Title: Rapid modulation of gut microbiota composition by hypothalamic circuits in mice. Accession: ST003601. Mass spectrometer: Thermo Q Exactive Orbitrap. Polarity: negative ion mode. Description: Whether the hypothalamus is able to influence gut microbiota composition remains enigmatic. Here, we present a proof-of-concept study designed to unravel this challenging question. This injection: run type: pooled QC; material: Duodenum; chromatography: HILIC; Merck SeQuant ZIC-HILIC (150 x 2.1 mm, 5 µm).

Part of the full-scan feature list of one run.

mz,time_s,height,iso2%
208.986,620,2.3e5,-
146.047,620,2.0e5,-
99.010,620,1.9e5,-
239.078,620,1.8e5,-
112.989,620,1.8e5,-
96.961,620,1.5e5,-
389.204,620,1.4e5,-
302.073,620,1.4e5,-
513.268,620,1.2e5,-
197.068,620,1.1e5,-
425.181,620,1.1e5,-
125.001,620,9.9e4,-
188.057,620,9.8e4,-
151.062,620,9.4e4,-
142.945,620,7.8e4,-
94.012,620,6.1e4,-
100.005,620,5.2e4,-
444.210,623,5.1e5,-
112.042,623,4.4e5,-
236.971,623,3.6e5,-
208.935,623,3.3e5,-
249.942,623,2.9e5,-
375.189,623,2.8e5,-
124.956,623,2.6e5,-
235.954,623,2.1e5,-
303.233,623,1.7e5,-
154.016,623,1.6e5,-
236.005,623,1.3e5,-
371.194,623,1.2e5,-
112.989,623,1.1e5,-
231.920,623,9.7e4,-
174.013,623,8.5e4,-
194.026,623,8.5e4,-
172.026,623,8.0e4,-
129.938,623,6.8e4,-
157.977,623,6.6e4,-
144.047,623,4.4e4,-
417.199,623,4.3e4,-
134.050,623,4.2e4,-
162.050,623,4.1e4,-
223.047,623,3.9e4,-
186.078,623,3.5e4,-
313.098,623,2.9e4,-
173.094,626,8.0e5,-
120.014,626,3.1e5,-
203.937,626,1.9e5,-
129.977,626,1.3e5,-
320.129,626,1.2e5,-
381.164,626,9.6e4,-
177.041,626,9.4e4,-
138.021,626,8.4e4,-
90.986,626,7.9e4,-
114.927,626,7.0e4,-
319.171,626,6.7e4,-
137.037,626,6.0e4,-
227.937,626,5.1e4,-
189.941,626,4.5e4,-
188.946,626,3.4e4,-
156.031,626,2.5e4,-
248.922,630,4.8e5,-
151.027,630,4.7e5,-
133.021,630,1.6e5,-
188.943,630,1.4e5,-
351.153,630,1.1e5,-
373.173,630,1.1e5,-
175.943,630,1.0e5,-
614.317,630,9.0e4,-
196.075,630,8.0e4,-
236.078,630,7.1e4,-
125.037,630,7.1e4,-
302.136,630,6.7e4,-
235.926,630,6.0e4,-
289.068,630,5.1e4,-
183.005,630,4.7e4,-
132.068,630,4.2e4,-
192.930,630,3.9e4,-
224.130,630,3.5e4,-
144.993,630,3.4e4,-
274.141,633,4.0e5,-
68.996,633,3.5e5,-
146.083,633,2.9e5,-
207.995,633,1.6e5,-
430.231,633,1.1e5,-
80.966,633,6.5e4,-
131.073,633,5.8e4,-
180.974,633,5.3e4,-
191.011,633,3.1e4,-
301.152,636,4.1e5,-
244.130,636,3.5e5,-
258.146,636,2.9e5,-
91.029,636,2.1e5,-
277.086,636,1.4e5,-
113.001,636,7.8e4,-
91.022,636,6.5e4,-
187.073,636,4.5e4,-
131.047,636,3.2e4,-
90.981,639,3.4e5,-
165.076,639,6.4e4,-
203.104,642,1.9e5,-
196.948,642,9.3e4,-
